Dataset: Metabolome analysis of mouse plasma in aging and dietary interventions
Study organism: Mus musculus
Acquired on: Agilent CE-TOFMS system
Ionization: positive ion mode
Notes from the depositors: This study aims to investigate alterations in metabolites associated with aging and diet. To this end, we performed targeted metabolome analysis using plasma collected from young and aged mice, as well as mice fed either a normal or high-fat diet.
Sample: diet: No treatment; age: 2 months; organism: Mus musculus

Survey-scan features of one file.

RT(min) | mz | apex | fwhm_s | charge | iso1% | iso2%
6.86 | 67.351 | 2.5e3 | 5 | - | - | -
6.88 | 70.066 | 9.8e3 | 4 | - | - | -
6.88 | 419.383 | 2.7e3 | 5 | - | - | -
6.89 | 489.318 | 4.2e3 | 5 | - | - | -
6.91 | 66.024 | 8.7e3 | 4 | - | - | -
6.91 | 67.026 | 3.1e3 | 5 | - | - | -
6.94 | 97.211 | 3.6e3 | 5 | - | - | -
6.96 | 151.096 | 3.9e3 | 7 | - | - | -
6.97 | 66.314 | 6.8e3 | 5 | - | - | -
6.99 | 64.022 | 3.4e3 | 6 | - | - | -
7.00 | 51.106 | 2.6e3 | 19 | - | - | -
7.01 | 66.159 | 1.3e4 | 17 | - | - | -
7.01 | 377.329 | 3.3e3 | 51 | - | - | -
7.02 | 162.990 | 2.6e3 | 4 | - | - | -
7.04 | 68.020 | 3.8e3 | 17 | - | - | -
7.04 | 183.215 | 2.7e3 | 4 | - | - | -
7.05 | 66.188 | 1.2e4 | 5 | - | - | -
7.05 | 66.356 | 6.5e3 | 6 | - | - | -
7.06 | 66.681 | 4.1e3 | 3 | - | - | -
7.10 | 65.742 | 1.4e4 | 7 | - | - | -
7.11 | 66.286 | 7.1e3 | 7 | - | - | -
7.11 | 68.076 | 2.5e3 | 11 | - | - | -
7.14 | 385.291 | 2.6e3 | 11 | - | - | -
7.15 | 413.323 | 3.2e3 | 51 | - | - | -
7.16 | 135.002 | 4.2e3 | 3 | - | - | -
7.17 | 425.220 | 5.7e3 | 21 | - | - | -
7.18 | 67.365 | 2.4e3 | 6 | - | - | -
7.19 | 66.945 | 3.2e3 | 7 | - | - | -
7.21 | 67.219 | 2.8e3 | 7 | - | - | -
7.24 | 65.939 | 9.1e3 | 5 | - | - | -
7.25 | 151.096 | 3.8e3 | 7 | - | - | -
7.26 | 425.212 | 5.9e3 | 4 | - | - | -
7.27 | 355.281 | 5.1e3 | 48 | - | - | -
7.27 | 151.090 | 3.8e3 | 39 | - | - | -
7.28 | 68.020 | 4.0e3 | 9 | - | - | -
7.29 | 83.149 | 2.9e3 | 31 | - | - | -
7.30 | 66.319 | 6.6e3 | 5 | - | - | -
7.31 | 51.106 | 2.7e3 | 36 | - | - | -
7.32 | 182.032 | 2.7e3 | 55 | - | - | -
7.34 | 66.653 | 4.4e3 | 5 | - | - | -
7.34 | 311.254 | 4.3e3 | 54 | - | - | -
7.35 | 65.968 | 8.7e3 | 4 | - | - | -
7.36 | 66.512 | 5.1e3 | 11 | - | - | -
7.36 | 162.990 | 2.8e3 | 11 | - | - | -
7.37 | 65.995 | 8.9e3 | 7 | - | - | -
7.42 | 107.072 | 3.8e3 | 13 | - | - | -
7.46 | 64.984 | 2.8e3 | 6 | - | - | -
7.47 | 66.160 | 1.3e4 | 13 | - | - | -
7.49 | 182.032 | 2.6e3 | 4 | - | - | -
7.51 | 67.342 | 2.6e3 | 9 | - | - | -
7.52 | 66.615 | 4.6e3 | 5 | - | - | -
7.52 | 66.879 | 3.5e3 | 7 | - | - | -
7.57 | 167.019 | 1.9e4 | 123 | - | - | -
7.58 | 66.343 | 6.3e3 | 7 | - | - | -
7.58 | 133.035 | 5.2e3 | 101 | - | - | -
7.58 | 135.002 | 4.1e3 | 25 | - | - | -
7.58 | 162.995 | 3.3e3 | 17 | - | - | -
7.59 | 165.003 | 2.6e3 | 11 | - | - | -
7.60 | 153.030 | 6.3e3 | 94 | - | - | -
7.61 | 183.211 | 2.5e3 | 43 | - | - | -
7.62 | 425.212 | 5.9e3 | 8 | - | - | -
7.64 | 443.335 | 4.5e3 | 75 | - | - | -
7.64 | 67.299 | 2.7e3 | 8 | - | - | -
7.66 | 66.827 | 3.6e3 | 4 | - | - | -
7.66 | 316.287 | 3.3e3 | 99 | - | - | -
7.66 | 66.983 | 3.1e3 | 8 | - | - | -
7.67 | 68.076 | 2.5e3 | 9 | - | - | -
7.69 | 66.028 | 8.4e3 | 5 | - | - | -
7.69 | 66.267 | 7.3e3 | 5 | - | - | -
7.69 | 68.021 | 4.0e3 | 18 | - | - | -
7.71 | 65.677 | 1.6e4 | 4 | - | - | -
7.71 | 66.469 | 5.4e3 | 5 | - | - | -
7.76 | 311.260 | 4.0e3 | 14 | - | - | -
7.78 | 425.219 | 6.6e3 | 41 | - | - | -
7.78 | 66.907 | 3.3e3 | 4 | - | - | -
7.78 | 83.149 | 3.0e3 | 28 | - | - | -
7.79 | 65.925 | 9.6e3 | 3 | - | - | -
7.80 | 65.575 | 2.2e4 | 4 | - | - | -
7.82 | 377.329 | 3.4e3 | 24 | - | - | -
7.84 | 66.024 | 9.0e3 | 7 | - | - | -
7.88 | 425.213 | 6.4e3 | 8 | - | - | -
7.90 | 134.997 | 4.1e3 | 11 | - | - | -
7.91 | 67.238 | 2.8e3 | 7 | - | - | -
7.92 | 151.091 | 3.8e3 | 13 | - | - | -
7.92 | 162.990 | 3.2e3 | 5 | - | - | -
7.94 | 66.160 | 1.3e4 | 5 | - | - | -
7.94 | 66.804 | 3.6e3 | 7 | - | - | -
7.94 | 67.418 | 2.5e3 | 5 | - | - | -
7.95 | 87.084 | 2.7e3 | 11 | - | - | -
7.96 | 68.021 | 4.2e3 | 5 | - | - | -
7.97 | 135.002 | 4.2e3 | 10 | - | - | -
7.99 | 197.229 | 2.6e3 | 13 | - | - | -
8.00 | 117.092 | 1.0e4 | 100 | - | - | -
8.00 | 205.196 | 8.2e3 | 100 | - | - | -
8.00 | 151.096 | 4.0e3 | 8 | - | - | -
8.01 | 152.130 | 4.0e3 | 75 | - | - | -
8.01 | 107.069 | 3.8e3 | 9 | - | - | -
8.01 | 183.211 | 2.5e3 | 18 | - | - | -
8.04 | 117.011 | 2.7e3 | 69 | - | - | -
8.05 | 311.254 | 4.2e3 | 13 | - | - | -
8.08 | 66.568 | 4.8e3 | 6 | - | - | -
8.08 | 67.011 | 3.1e3 | 5 | - | - | -
8.09 | 622.028 | 1.3e4 | 100 | 1 | 16 | -
8.09 | 66.831 | 3.5e3 | 5 | - | - | -
8.10 | 219.055 | 1.9e4 | 3 | - | - | -
8.10 | 162.991 | 1.7e4 | 4 | - | - | -
8.10 | 84.962 | 1.1e4 | 3 | - | - | -
8.10 | 195.019 | 5.7e3 | 3 | - | - | -
8.10 | 165.006 | 4.2e3 | 4 | - | - | -
8.10 | 168.026 | 3.0e3 | 4 | - | - | -
8.10 | 150.018 | 3.0e3 | 3 | - | - | -
8.11 | 68.018 | 4.0e3 | 19 | - | - | -
8.15 | 167.018 | 2.3e4 | 3 | - | - | -
8.15 | 149.005 | 2.3e4 | 3 | - | - | -
8.15 | 634.883 | 2.1e4 | 16 | - | - | -
8.15 | 87.005 | 1.7e4 | 29 | - | - | -
8.15 | 153.035 | 1.6e4 | 3 | - | - | -
8.15 | 125.039 | 1.4e4 | 3 | - | - | -
8.15 | 770.861 | 1.4e4 | 14 | - | - | -
8.15 | 838.846 | 1.4e4 | 15 | - | - | -
8.15 | 82.028 | 1.2e4 | 20 | - | - | -
8.15 | 108.986 | 1.0e4 | 22 | - | - | -
8.15 | 906.826 | 9.6e3 | 15 | 1 | 16 | -
8.15 | 224.964 | 8.0e3 | 5 | - | - | -
8.15 | 974.815 | 7.3e3 | 15 | - | - | -
8.15 | 252.951 | 6.8e3 | 3 | - | - | -
8.15 | 155.031 | 6.2e3 | 7 | - | - | -
8.15 | 804.846 | 5.9e3 | 14 | - | - | -
8.15 | 736.866 | 5.6e3 | 17 | - | - | -
8.15 | 95.048 | 5.2e3 | 16 | - | - | -
8.15 | 236.983 | 5.0e3 | 2 | - | - | -
8.15 | 872.841 | 4.8e3 | 14 | 1 | 22 | -
8.15 | 101.023 | 4.6e3 | 33 | - | - | -
8.15 | 196.963 | 4.4e3 | 3 | - | - | -
8.15 | 476.902 | 3.5e3 | 2 | - | - | -
8.15 | 238.974 | 3.2e3 | 4 | - | - | -
8.15 | 188.997 | 3.1e3 | 4 | - | - | -
8.15 | 264.952 | 3.0e3 | 12 | - | - | -
8.15 | 123.004 | 2.9e3 | 13 | - | - | -
8.15 | 564.893 | 2.5e3 | 5 | - | - | -
8.15 | 567.398 | 2.4e3 | 13 | - | - | -
8.16 | 702.874 | 2.1e4 | 5 | - | - | -
8.16 | 113.023 | 3.8e3 | 25 | - | - | -
8.16 | 106.949 | 2.6e3 | 3 | - | - | -
8.18 | 644.013 | 1.1e4 | 39 | 1 | 20 | -
8.18 | 96.046 | 4.0e3 | 6 | - | - | -
8.18 | 575.410 | 2.5e3 | 59 | - | - | -
8.21 | 253.215 | 4.4e3 | 44 | - | - | -
8.22 | 600.889 | 8.8e3 | 15 | - | - | -
8.27 | 310.237 | 6.1e3 | 41 | - | - | -
8.28 | 487.359 | 4.7e3 | 97 | - | - | -
8.29 | 338.268 | 3.0e3 | 39 | - | - | -
8.30 | 66.507 | 3.0e3 | 3 | - | - | -
8.31 | 369.301 | 7.0e3 | 77 | - | - | -
8.31 | 600.881 | 6.2e3 | 9 | - | - | -
8.32 | 311.254 | 1.0e4 | 43 | - | - | -
8.32 | 355.281 | 9.7e3 | 116 | - | - | -
8.37 | 66.751 | 2.5e3 | 9 | - | - | -
8.38 | 267.229 | 6.3e3 | 19 | - | - | -
8.39 | 413.324 | 5.6e3 | 78 | - | - | -
8.39 | 153.031 | 4.5e3 | 8 | - | - | -
8.39 | 457.353 | 4.2e3 | 350 | - | - | -
8.39 | 429.319 | 2.9e3 | 105 | - | - | -
8.40 | 85.026 | 1.3e4 | 45 | - | - | -
8.40 | 325.271 | 7.4e3 | 42 | - | - | -
8.40 | 281.248 | 3.9e3 | 44 | - | - | -
8.40 | 73.136 | 3.7e3 | 9 | - | - | -
8.40 | 385.291 | 3.5e3 | 37 | 1 | 26 | -
8.42 | 91.107 | 3.7e3 | 5 | - | - | -
8.42 | 531.393 | 3.1e3 | 35 | - | - | -
8.45 | 225.074 | 2.9e3 | 39 | - | - | -
8.46 | 68.017 | 3.8e3 | 7 | - | - | -
8.47 | 158.089 | 6.2e3 | 46 | - | - | -
8.49 | 297.239 | 5.4e3 | 43 | - | - | -
8.49 | 66.578 | 3.5e3 | 3 | - | - | -
8.52 | 122.058 | 1.3e4 | 218 | - | - | -
8.54 | 153.024 | 2.9e3 | 10 | - | - | -
8.55 | 65.611 | 1.5e4 | 6 | - | - | -
8.55 | 425.220 | 1.2e4 | 57 | 1 | 25 | -
8.55 | 55.101 | 6.7e3 | 10 | - | - | -
8.56 | 267.228 | 5.7e3 | 24 | - | - | -
8.58 | 91.039 | 8.9e3 | 9 | - | - | -
8.58 | 66.446 | 4.3e3 | 5 | - | - | -
8.58 | 66.785 | 2.9e3 | 6 | - | - | -
8.60 | 97.171 | 4.6e3 | 28 | - | - | -
8.60 | 83.149 | 2.6e3 | 12 | - | - | -
8.61 | 66.530 | 4.1e3 | 7 | - | - | -
8.61 | 64.975 | 2.8e3 | 13 | - | - | -
8.64 | 108.990 | 3.4e3 | 6 | - | - | -
8.66 | 65.515 | 2.2e4 | 4 | - | - | -
8.66 | 220.935 | 2.4e3 | 19 | - | - | -
8.69 | 66.804 | 3.2e3 | 7 | - | - | -
8.70 | 117.017 | 4.9e3 | 39 | - | - | -
8.72 | 245.189 | 2.6e3 | 43 | - | - | -
8.75 | 67.011 | 2.9e3 | 6 | - | - | -
8.76 | 134.996 | 3.1e3 | 3 | - | - | -
8.77 | 91.040 | 4.9e3 | 361 | - | - | -
8.79 | 66.418 | 5.3e3 | 5 | - | - | -
8.80 | 116.986 | 5.0e3 | 9 | - | - | -
8.81 | 135.001 | 5.2e3 | 5 | - | - | -
